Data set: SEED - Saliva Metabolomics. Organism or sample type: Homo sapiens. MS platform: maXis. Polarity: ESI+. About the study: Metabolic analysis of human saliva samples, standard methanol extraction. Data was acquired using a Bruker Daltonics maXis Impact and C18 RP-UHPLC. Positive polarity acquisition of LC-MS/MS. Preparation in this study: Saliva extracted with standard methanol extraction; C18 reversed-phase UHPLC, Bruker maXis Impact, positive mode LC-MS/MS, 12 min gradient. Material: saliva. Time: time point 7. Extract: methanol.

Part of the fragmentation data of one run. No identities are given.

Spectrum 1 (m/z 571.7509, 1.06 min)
# MAIN PEAKS [> 15 %]
571.7507
# OTHER PEAKS [≤ 15 %]
129.0997, 226.1166, 288.0920, 398.2008, 416.1904, 447.2413, 473.2208, 478.1656, 484.1926, 491.2338, 513.2060, 514.2054, 515.2286, 562.7475, 563.2385, 568.7411, 569.2426

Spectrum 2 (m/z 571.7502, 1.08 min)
# MAIN PEAKS [> 15 %]
571.7532
# OTHER PEAKS [≤ 15 %]
115.0883, 127.0853, 155.0808, 226.1178, 288.0941, 416.1909, 440.2250, 447.2321, 473.2153, 484.1906, 491.2234, 507.2089, 513.2051, 515.2080, 563.2319, 568.7470, 569.2381

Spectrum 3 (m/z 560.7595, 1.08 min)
# MAIN PEAKS [> 15 %]
380.6590, 462.2077, 496.7357, 558.2447, 560.7599
# OTHER PEAKS [≤ 15 %]
70.0645, 127.0875, 155.0811, 429.1730, 436.1909, 463.2102, 494.2201, 538.2595, 538.7476, 552.2458, 557.2218, 557.7557, 558.7420

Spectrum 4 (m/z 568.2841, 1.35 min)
# MAIN PEAKS [> 15 %]
127.0869, 155.0830, 207.0606, 226.1171, 244.1290, 539.7740
# OTHER PEAKS [≤ 15 %]
70.0651, 115.0893, 147.0748, 181.0707, 198.1276, 208.0649, 252.1337, 269.1603, 497.2350, 540.2715, 540.7706, 568.2845

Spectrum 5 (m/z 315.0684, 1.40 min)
# MAIN PEAKS [> 15 %]
135.0032, 181.0722
# OTHER PEAKS [≤ 15 %]
70.0651, 105.0358, 110.0709, 132.9872, 136.0105, 138.0684, 154.9456, 209.0961, 225.0394, 261.0626, 286.1519

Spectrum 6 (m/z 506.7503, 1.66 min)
# MAIN PEAKS [> 15 %]
127.0864, 155.0817, 442.7191, 506.7502
# OTHER PEAKS [≤ 15 %]
70.0665, 147.0773, 244.1284, 371.1915, 385.1917, 385.6957, 394.6971, 434.2146, 443.2229, 443.7245, 484.2396, 484.7437, 498.2379, 498.7355

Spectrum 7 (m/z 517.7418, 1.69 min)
# MAIN PEAKS [> 15 %]
509.2290, 517.7410
# OTHER PEAKS [≤ 15 %]
70.0646, 127.0882, 155.0806, 169.0576, 266.1118, 324.1353, 367.1990, 372.1610, 393.6667, 453.7093, 496.7264, 506.7246, 509.7286, 514.7304, 515.2327, 515.7351

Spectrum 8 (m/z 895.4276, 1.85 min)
# MAIN PEAKS [> 15 %]
652.3047, 895.4262
# OTHER PEAKS [≤ 15 %]
127.0883, 155.0817, 244.1301, 269.1605, 331.1595, 380.1924, 498.2294, 541.2699, 548.2542, 565.2733, 566.2703, 634.2945, 635.2813, 653.3067, 741.3491, 878.4053

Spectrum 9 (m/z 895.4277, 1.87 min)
# MAIN PEAKS [> 15 %]
652.3060, 895.4261
# OTHER PEAKS [≤ 15 %]
127.0878, 155.0820, 244.1297, 252.1351, 323.1729, 331.1616, 380.1926, 437.2159, 454.2379, 498.2290, 548.2412, 565.2747, 634.2914, 635.2776, 653.3080, 741.3534

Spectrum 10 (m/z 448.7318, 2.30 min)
# MAIN PEAKS [> 15 %]
70.0655, 127.0866, 155.0815, 388.1961
# OTHER PEAKS [≤ 15 %]
126.0552, 128.0891, 147.0758, 156.0837, 244.1285, 252.1326, 291.1414, 292.1288, 323.1714, 371.6966, 389.1809, 402.2119, 420.2189, 448.7296

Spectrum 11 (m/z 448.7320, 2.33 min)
# MAIN PEAKS [> 15 %]
70.0655, 127.0863, 155.0813, 244.1288, 388.1934
# OTHER PEAKS [≤ 15 %]
127.0494, 147.0762, 156.0838, 198.1223, 226.1180, 245.1298, 252.1355, 291.1414, 292.1292, 323.1721, 389.1794, 402.2108, 420.2203

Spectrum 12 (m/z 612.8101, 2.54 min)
# MAIN PEAKS [> 15 %]
70.0652, 127.0859, 155.0806, 213.1221, 254.1597, 466.2727, 612.8091
# OTHER PEAKS [≤ 15 %]
226.1171, 252.1326, 269.1582, 380.1876, 467.2755, 535.7729, 536.2738, 584.2983, 584.7993, 604.2991, 605.2742

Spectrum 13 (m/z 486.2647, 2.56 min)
# MAIN PEAKS [> 15 %]
70.0652, 98.0596, 126.0541, 127.0858, 129.1015, 155.0804, 186.1224, 195.1115, 244.1275, 252.1326, 283.1745, 380.2262, 477.2773
# OTHER PEAKS [≤ 15 %]
147.0755, 156.0833, 167.1168, 312.1767, 381.2291

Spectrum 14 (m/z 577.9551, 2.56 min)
# MAIN PEAKS [> 15 %]
70.0653, 110.0708, 126.0543, 127.0859, 155.0804, 226.1171, 244.1275, 335.1446, 390.2083, 438.7340, 487.2596, 487.7609
# OTHER PEAKS [≤ 15 %]
162.1013, 195.1114, 341.6824, 390.7099, 439.2352, 463.2012

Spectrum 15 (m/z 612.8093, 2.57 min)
# MAIN PEAKS [> 15 %]
127.0859, 155.0805, 213.1217, 226.1174, 252.1303, 254.1597, 466.2723, 612.8085
# OTHER PEAKS [≤ 15 %]
70.0651, 128.0891, 195.1114, 269.1584, 464.2445, 467.2752, 535.7711, 536.2729, 584.2985, 584.8001

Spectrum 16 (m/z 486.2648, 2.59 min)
# MAIN PEAKS [> 15 %]
70.0653, 98.0597, 126.0542, 127.0858, 129.1014, 155.0804, 186.1227, 195.1112, 244.1277, 252.1325, 283.1747, 380.2260
# OTHER PEAKS [≤ 15 %]
147.0756, 156.0839, 167.1169, 312.1767, 381.2291, 477.2777

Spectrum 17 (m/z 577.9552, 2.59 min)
# MAIN PEAKS [> 15 %]
70.0653, 110.0709, 126.0543, 127.0858, 155.0805, 226.1174, 244.1278, 390.2089, 487.2599
# OTHER PEAKS [≤ 15 %]
98.0599, 129.1012, 195.1115, 335.1436, 390.7103, 438.7330, 439.2357, 463.2007, 487.7610

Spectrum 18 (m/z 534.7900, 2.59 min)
# MAIN PEAKS [> 15 %]
126.0542, 127.0859, 155.0804, 195.1114, 244.1275, 252.1324, 283.1743, 380.2261, 477.2777, 526.2934
# OTHER PEAKS [≤ 15 %]
70.0654, 129.1015, 167.1167, 349.1839, 360.7025, 381.2289, 409.2285, 457.7545

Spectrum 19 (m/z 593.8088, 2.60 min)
# MAIN PEAKS [> 15 %]
70.0650, 127.0861, 155.0807, 157.0959, 185.0907, 244.1275, 283.1738, 341.1784, 380.2239, 438.2329
# OTHER PEAKS [≤ 15 %]
126.0541, 129.1015, 147.0757, 226.1163, 252.1330, 550.2923, 550.7940, 593.8098

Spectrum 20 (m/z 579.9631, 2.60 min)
# MAIN PEAKS [> 15 %]
70.0654, 110.0706, 126.0545, 127.0859, 155.0805, 226.1171, 244.1269, 390.2075, 487.2592, 577.2791
# OTHER PEAKS [≤ 15 %]
129.1015, 162.1014, 167.1165, 195.1109, 198.1218, 341.6833, 438.7358, 487.7610

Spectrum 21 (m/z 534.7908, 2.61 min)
# MAIN PEAKS [> 15 %]
70.0652, 126.0543, 127.0859, 129.1015, 155.0806, 195.1117, 244.1276, 252.1326, 283.1748, 380.2263, 477.2782
# OTHER PEAKS [≤ 15 %]
98.0598, 167.1168, 186.1227, 360.7025, 381.2297, 457.7542, 526.2940

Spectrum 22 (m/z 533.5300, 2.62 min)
# MAIN PEAKS [> 15 %]
70.0652, 126.0542, 127.0858, 155.0804, 195.1115, 244.1275, 252.1324, 283.1745, 380.2263, 477.2778, 526.2935
# OTHER PEAKS [≤ 15 %]
98.0597, 129.1014, 167.1169, 349.1844, 360.7028, 409.2282, 457.7540

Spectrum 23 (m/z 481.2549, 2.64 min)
# MAIN PEAKS [> 15 %]
70.0654, 127.0859, 129.1014, 147.0755, 155.0807, 157.0961, 167.0807, 185.0913, 186.1231, 244.1278, 252.1321, 283.1746, 380.2267, 381.2290
# OTHER PEAKS [≤ 15 %]
126.0546, 195.1113, 284.1771, 312.1751

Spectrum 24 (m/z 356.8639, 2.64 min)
# MAIN PEAKS [> 15 %]
70.0654, 98.0597, 126.0546, 127.0858, 129.1017, 147.0753, 155.0807, 167.1166, 186.1228, 195.1112, 244.1278, 252.1332, 283.1746, 349.1848
# OTHER PEAKS [≤ 15 %]
130.0492, 156.0843, 161.0988, 224.1369

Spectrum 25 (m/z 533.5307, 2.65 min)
# MAIN PEAKS [> 15 %]
70.0653, 126.0545, 127.0861, 155.0807, 195.1118, 244.1279, 252.1329, 283.1750, 380.2268, 477.2782
# OTHER PEAKS [≤ 15 %]
98.0601, 129.1016, 167.1171, 186.1229, 349.1847, 360.7027, 457.7549, 526.2945

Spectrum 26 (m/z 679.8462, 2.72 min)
# MAIN PEAKS [> 15 %]
70.0651, 126.0542, 127.0861, 155.0806, 195.1117, 226.1173, 244.1273, 252.1324
# OTHER PEAKS [≤ 15 %]
98.0598, 129.1011, 147.0756, 156.0831, 167.1172, 283.1387, 283.1731, 380.2252, 390.2089, 487.2607

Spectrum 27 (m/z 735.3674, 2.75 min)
# MAIN PEAKS [> 15 %]
70.0654, 110.0709, 126.0544, 127.0860, 155.0807, 213.1224, 226.1171, 466.2734, 577.2791, 605.2728, 727.0405, 727.3738, 727.7083, 735.3669
# OTHER PEAKS [≤ 15 %]
195.1126, 254.1588, 702.3248, 717.3694

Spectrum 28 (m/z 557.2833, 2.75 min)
# MAIN PEAKS [> 15 %]
70.0653, 126.0549, 127.0855, 129.1009, 147.0752, 183.0763, 195.1142, 226.1176, 244.1281, 266.1116, 267.1153, 335.1663, 363.1642, 411.2311, 508.2846, 557.2758
# OTHER PEAKS [≤ 15 %]
155.0818, 509.2869

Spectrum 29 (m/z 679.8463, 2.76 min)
# MAIN PEAKS [> 15 %]
70.0653, 126.0541, 127.0860, 155.0806, 195.1110, 244.1277, 252.1326, 283.1738, 380.2247
# OTHER PEAKS [≤ 15 %]
98.0599, 129.1015, 156.0833, 167.1168, 226.1179, 349.1844, 477.2764, 629.3329, 629.6671

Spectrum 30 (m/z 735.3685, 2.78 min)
# MAIN PEAKS [> 15 %]
70.0656, 110.0709, 126.0536, 127.0860, 155.0807, 195.1121, 213.1228, 226.1176, 254.1603, 466.2737, 577.2801, 605.2747, 702.3257, 727.0396, 727.3749, 727.7094, 735.3676
# OTHER PEAKS [≤ 15 %]
662.3386

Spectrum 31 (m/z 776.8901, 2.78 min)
# MAIN PEAKS [> 15 %]
155.0806, 226.1167, 229.0919, 244.1277, 246.1186, 283.1393, 283.1733, 357.1494, 380.2262, 477.2787, 526.2922, 598.8195, 599.3201, 623.3445, 720.3965, 721.4034, 776.8882
# OTHER PEAKS [≤ 15 %]
574.3298

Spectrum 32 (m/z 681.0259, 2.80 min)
# MAIN PEAKS [> 15 %]
70.0652, 126.0541, 127.0862, 155.0806, 167.1166, 195.1115, 244.1265, 252.1324, 380.2263
# OTHER PEAKS [≤ 15 %]
98.0598, 129.1021, 156.0834, 226.1174, 283.1759, 349.1855, 477.2770, 629.3347, 629.6658

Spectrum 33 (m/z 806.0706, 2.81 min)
# MAIN PEAKS [> 15 %]
115.0858, 127.0861, 129.1015, 147.0759, 155.0803, 226.1170, 244.1281, 283.1388, 380.2261, 437.1753, 477.2779, 748.7158, 749.0492, 749.3845, 749.7172, 806.0710
# OTHER PEAKS [≤ 15 %]
198.1220, 623.3476

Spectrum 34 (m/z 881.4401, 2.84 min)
# MAIN PEAKS [> 15 %]
266.1121, 363.1644, 448.2521, 476.2474, 696.3618, 697.3654, 863.4284, 864.4261, 881.4399
# OTHER PEAKS [≤ 15 %]
283.1387, 335.1701, 389.1754, 493.2731, 533.2682, 550.2933, 599.3099, 735.3710, 865.4231

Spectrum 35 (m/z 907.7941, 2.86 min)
# MAIN PEAKS [> 15 %]
157.0963, 185.0906, 244.1277, 283.1380, 283.1752, 380.2261, 457.7538, 598.8179, 599.3202, 623.3448, 720.3962, 762.8740, 817.4473, 907.7939
# OTHER PEAKS [≤ 15 %]
155.0803, 226.1170, 409.2290, 477.2760

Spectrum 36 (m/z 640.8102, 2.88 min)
# MAIN PEAKS [> 15 %]
203.1016, 266.1118
# OTHER PEAKS [≤ 15 %]
70.0653, 101.0705, 186.0858, 204.1046, 209.0904, 216.0968, 283.1368, 308.1954, 313.1458, 335.1702, 363.1621, 371.1621, 448.2512, 476.2498, 493.2738, 550.2906

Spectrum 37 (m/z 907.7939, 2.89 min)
# MAIN PEAKS [> 15 %]
155.0806, 157.0961, 185.0914, 244.1271, 283.1734, 380.2263, 457.7531, 458.2578, 477.2765, 598.8186, 599.3187, 623.3430, 720.3965, 762.8741, 817.4506, 907.7924
# OTHER PEAKS [≤ 15 %]
226.1169, 763.3748

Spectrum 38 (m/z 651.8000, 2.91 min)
# MAIN PEAKS [> 15 %]
126.0553, 155.0810, 203.1012, 266.1113
# OTHER PEAKS [≤ 15 %]
70.0643, 101.0710, 110.0704, 127.0850, 129.1025, 186.0874, 195.1126, 226.1167, 244.1257, 283.1358, 363.1639, 448.2560, 559.2609, 643.2916

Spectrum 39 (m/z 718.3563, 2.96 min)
# MAIN PEAKS [> 15 %]
157.0966, 167.0808, 185.0913, 256.1639, 266.1484, 284.1590, 296.1227, 365.1443, 383.1535, 397.2423, 454.2266, 464.2112, 482.2199, 483.2242, 500.2308, 502.2826, 613.3129, 718.3536

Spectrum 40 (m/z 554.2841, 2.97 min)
# MAIN PEAKS [> 15 %]
213.1224, 434.2306, 554.2834
# OTHER PEAKS [≤ 15 %]
70.0653, 116.0694, 127.0869, 155.0812, 214.1246, 240.1454, 268.1391, 281.1462, 294.1537, 304.1750, 310.1584, 434.7308, 448.2258, 505.7582, 506.2596

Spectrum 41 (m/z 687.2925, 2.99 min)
# MAIN PEAKS [> 15 %]
133.0603, 136.0751, 248.0864, 249.1586, 251.1011, 277.1529, 279.0957, 411.1478
# OTHER PEAKS [≤ 15 %]
86.0965, 137.0784, 231.0601, 250.1612, 278.1563, 394.1236, 412.1515, 440.2141, 555.2407, 687.2930

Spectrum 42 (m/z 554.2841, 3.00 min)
# MAIN PEAKS [> 15 %]
213.1223, 434.2294, 554.2835
# OTHER PEAKS [≤ 15 %]
70.0647, 112.0862, 116.0692, 214.1248, 233.1253, 240.1431, 268.1383, 294.1551, 297.1627, 304.1723, 434.7318, 439.2386, 448.2263, 505.7581, 506.2618

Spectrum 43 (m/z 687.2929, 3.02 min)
# MAIN PEAKS [> 15 %]
133.0607, 136.0750, 248.0857, 249.1585, 250.1621, 277.1532, 279.0954, 411.1476
# OTHER PEAKS [≤ 15 %]
86.0960, 137.0779, 226.1168, 230.0760, 231.0600, 251.1022, 278.1554, 440.2134, 555.2387, 687.2924

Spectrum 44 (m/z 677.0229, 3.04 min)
# MAIN PEAKS [> 15 %]
70.0660, 126.0545, 127.0867, 155.0813, 183.1484, 186.1231, 195.1120, 226.1181, 244.1280, 252.1321, 299.1688, 347.6955, 354.2109, 396.2214, 396.7231, 451.2638, 548.3124, 597.3338

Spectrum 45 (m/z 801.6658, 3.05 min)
# MAIN PEAKS [> 15 %]
70.0657, 126.0543, 127.0859, 155.0808, 183.1485, 195.1124, 226.1176, 252.1339, 349.1843, 354.1761, 451.2645, 514.2469, 514.7501, 548.3171, 656.0135, 656.3472, 656.6815, 674.3223

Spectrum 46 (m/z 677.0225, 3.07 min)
# MAIN PEAKS [> 15 %]
70.0657, 126.0544, 127.0862, 155.0805, 183.1485, 195.1118, 226.1169, 244.1276, 252.1328, 299.1698, 347.6957, 349.1832, 354.2110, 396.2208, 396.7231, 451.2633, 548.3135, 597.3312

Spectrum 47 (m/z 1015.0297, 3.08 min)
# MAIN PEAKS [> 15 %]
127.0861, 155.0807, 244.1285, 548.3151, 791.4351, 1015.0290
# OTHER PEAKS [≤ 15 %]
252.1327, 349.1851, 451.2637, 549.3176, 674.3212, 694.3802, 792.4371, 937.4908, 937.9930, 938.4943, 938.9938, 1001.5682

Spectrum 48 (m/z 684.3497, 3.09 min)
# MAIN PEAKS [> 15 %]
70.0658, 126.0545, 127.0858, 155.0808, 183.1483, 195.1118, 226.1176, 244.1284, 252.1325, 299.1701, 347.6961, 349.1849, 354.2116, 396.2213, 396.7213, 451.2626, 548.3142, 597.3334

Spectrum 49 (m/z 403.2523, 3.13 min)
# MAIN PEAKS [> 15 %]
86.0963, 173.1275, 201.1225
# OTHER PEAKS [≤ 15 %]
103.0391, 128.1060, 136.0750, 174.1312, 199.1801, 203.1391, 250.1162

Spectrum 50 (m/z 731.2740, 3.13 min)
# MAIN PEAKS [> 15 %]
175.1184, 286.1007, 299.0958, 304.1588, 314.0976, 400.1422, 410.1261, 428.1373, 433.2011, 548.2273, 549.2294, 556.1961, 661.3124, 662.3140, 682.2833, 682.7867, 683.2885, 731.2739

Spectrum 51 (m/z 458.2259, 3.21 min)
# MAIN PEAKS [> 15 %]
136.0752, 249.1584
# OTHER PEAKS [≤ 15 %]
86.0966, 119.0485, 137.0782, 182.0808, 250.1619, 295.1633

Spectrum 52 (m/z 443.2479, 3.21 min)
# MAIN PEAKS [> 15 %]
187.1072, 229.1532, 230.1564
# OTHER PEAKS [≤ 15 %]
70.0659, 127.0860, 142.0862

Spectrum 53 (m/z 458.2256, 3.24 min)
# MAIN PEAKS [> 15 %]
136.0753, 249.1582
# OTHER PEAKS [≤ 15 %]
86.0968, 137.0775, 165.0536, 182.0810

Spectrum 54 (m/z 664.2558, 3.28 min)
# MAIN PEAKS [> 15 %]
120.0796, 136.0755, 182.0802, 279.1331, 283.1422, 311.1374, 336.1164
# OTHER PEAKS [≤ 15 %]
137.0758, 140.0676, 173.0561, 221.0859, 263.1389, 284.1478, 297.1059, 298.1092, 312.1396, 368.1590, 483.1839

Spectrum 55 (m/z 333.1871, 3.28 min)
# MAIN PEAKS [> 15 %]
86.0968, 173.1283, 333.1855
# OTHER PEAKS [≤ 15 %]
105.0335, 110.0702, 123.1193, 128.1051, 129.1049, 149.0565, 174.1308, 213.0001, 245.1870

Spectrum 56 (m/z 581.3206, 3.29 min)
# MAIN PEAKS [> 15 %]
70.0655, 214.1290, 261.1622, 279.1324, 280.1359, 309.6880, 310.1888, 327.2126
# OTHER PEAKS [≤ 15 %]
195.1120, 197.1022, 213.1375, 247.1652, 295.6911, 299.2174, 358.2137, 424.2650, 529.3107, 544.2726

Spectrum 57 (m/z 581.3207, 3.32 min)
# MAIN PEAKS [> 15 %]
70.0655, 214.1294, 261.1619, 279.1323, 280.1358, 309.6886, 310.1891, 327.2127
# OTHER PEAKS [≤ 15 %]
195.1123, 197.1028, 213.1377, 247.1648, 295.6906, 299.2190, 358.2146, 424.2638, 521.3174, 529.3124

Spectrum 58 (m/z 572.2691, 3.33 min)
# MAIN PEAKS [> 15 %]
136.0746, 226.1173, 233.0901, 250.1171, 278.1118, 391.1966
# OTHER PEAKS [≤ 15 %]
86.0964, 137.0792, 146.0593, 182.0828, 188.0693, 191.0797, 205.0969, 249.1582, 251.1196, 261.0897, 295.1646, 392.1985

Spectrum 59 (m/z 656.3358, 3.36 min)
# MAIN PEAKS [> 15 %]
279.1325, 338.1983, 386.7252, 387.2255, 435.2503
# OTHER PEAKS [≤ 15 %]
169.0965, 280.1354, 324.2011, 330.1835, 338.7005, 368.2016, 372.7270, 394.2055, 435.7520, 453.2911, 481.2849, 519.2952, 544.2719

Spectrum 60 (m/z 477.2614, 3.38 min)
# MAIN PEAKS [> 15 %]
70.0650, 126.0545, 155.0813, 169.1081, 195.1114, 214.1283, 229.1530, 279.1326, 376.1851, 446.2495, 447.2515, 474.2433, 475.2475
# OTHER PEAKS [≤ 15 %]
197.1031, 311.1814, 363.2378, 391.2307, 429.2209

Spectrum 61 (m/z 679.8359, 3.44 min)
# MAIN PEAKS [> 15 %]
147.0757, 226.1185, 244.1280, 389.1790
# OTHER PEAKS [≤ 15 %]
70.0654, 136.0753, 208.1104, 227.1154, 233.1265, 245.1316, 276.1710, 278.1484, 484.2538, 485.2431, 486.2357, 503.2635, 611.2878, 614.2912

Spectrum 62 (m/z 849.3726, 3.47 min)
# MAIN PEAKS [> 15 %]
136.0756, 181.0962, 264.1335, 275.1024, 292.1279, 293.1304, 403.1602, 420.1857, 421.1879, 540.2418, 558.2526, 583.2480, 684.2928, 849.3715
# OTHER PEAKS [≤ 15 %]
257.1237, 267.1330, 375.1653, 393.1751

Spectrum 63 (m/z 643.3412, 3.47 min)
# MAIN PEAKS [> 15 %]
136.0752, 229.1542, 233.1274, 261.1222, 286.1752, 383.2266, 480.2789, 481.2814, 643.3412
# OTHER PEAKS [≤ 15 %]
70.0654, 126.0542, 155.0802, 195.1124, 234.1298, 252.1324, 262.1258, 384.2299, 415.1956

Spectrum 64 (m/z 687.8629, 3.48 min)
# MAIN PEAKS [> 15 %]
480.2787, 687.8625
# OTHER PEAKS [≤ 15 %]
70.0659, 155.0815, 229.1538, 252.1329, 268.1395, 286.1765, 358.1833, 383.2267, 434.2316, 481.2812, 496.7548, 497.2542, 618.3077, 631.3209, 631.8224, 632.3198

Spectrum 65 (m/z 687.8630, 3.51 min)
# MAIN PEAKS [> 15 %]
480.2793, 687.8624
# OTHER PEAKS [≤ 15 %]
70.0658, 155.0814, 229.1543, 252.1337, 268.1389, 286.1741, 358.1835, 383.2267, 434.2298, 481.2825, 496.7524, 497.2542, 536.2909, 618.3035, 631.3195, 631.8206

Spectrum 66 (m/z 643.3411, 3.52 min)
# MAIN PEAKS [> 15 %]
136.0761, 155.0813, 229.1531, 233.1283, 252.1309, 261.1229, 286.1776, 383.2260, 384.2334, 480.2788, 481.2833, 643.3395
# OTHER PEAKS [≤ 15 %]
70.0661, 234.1316, 358.1714, 387.2046, 415.1961, 482.2831

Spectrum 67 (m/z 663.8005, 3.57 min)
# MAIN PEAKS [> 15 %]
136.0745, 193.0962, 245.1126, 246.1135
# OTHER PEAKS [≤ 15 %]
70.0645, 127.0857, 155.0811, 169.1328, 221.0919, 233.1270, 261.1266, 278.1131, 343.1705, 389.1832, 413.1795, 446.2021, 538.2388

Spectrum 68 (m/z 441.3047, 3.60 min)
# MAIN PEAKS [> 15 %]
229.1536
# OTHER PEAKS [≤ 15 %]
70.0655, 86.0959, 185.1656, 230.1577

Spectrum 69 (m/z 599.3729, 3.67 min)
# MAIN PEAKS [> 15 %]
183.1487, 187.1434, 211.1435, 215.1382, 286.1750, 287.1778
# OTHER PEAKS [≤ 15 %]
70.0656, 184.1518, 188.1479, 189.1227, 212.1466, 216.1407, 314.2068, 385.2431

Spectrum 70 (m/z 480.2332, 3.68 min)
# MAIN PEAKS [> 15 %]
110.0706, 120.0807, 166.0615, 173.0915, 207.1242, 235.1175, 249.1220, 421.2389
# OTHER PEAKS [≤ 15 %]
70.0666, 121.0839, 136.0738, 156.0791, 236.1197, 277.1186, 301.1281, 348.2042, 398.1889, 422.2454

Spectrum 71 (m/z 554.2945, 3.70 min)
# MAIN PEAKS [> 15 %]
70.0655, 120.0805, 126.0549, 167.1173, 181.1148, 195.1121, 219.1484, 244.1394, 279.1328, 280.1355, 292.1646, 361.2212, 376.1848, 389.2164, 390.2204, 458.2744, 473.2370, 486.2679

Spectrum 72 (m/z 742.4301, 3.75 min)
# MAIN PEAKS [> 15 %]
183.1487, 211.1436, 310.2115, 311.2146, 312.1543, 423.2945, 425.2373, 524.3048, 525.3075, 528.3359
# OTHER PEAKS [≤ 15 %]
187.1072, 212.1465, 213.1585, 215.1018, 282.2170, 426.2407, 529.3392, 637.3876

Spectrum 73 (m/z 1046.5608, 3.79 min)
# MAIN PEAKS [> 15 %]
438.2330, 535.2847, 632.3366, 729.3888, 730.3920, 1046.5608
# OTHER PEAKS [≤ 15 %]
341.1801, 415.2325, 439.2355, 512.2840, 536.2886, 609.3355, 614.3276, 633.3403, 731.3941, 876.4565, 877.4606, 931.4978

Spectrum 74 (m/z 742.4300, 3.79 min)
# MAIN PEAKS [> 15 %]
183.1492, 211.1436, 310.2118, 311.2130, 312.1542, 423.2955, 425.2387, 524.3038, 528.3355
# OTHER PEAKS [≤ 15 %]
185.1645, 212.1457, 215.1028, 282.2167, 313.1556, 426.2437, 525.3062, 529.3373, 637.3867
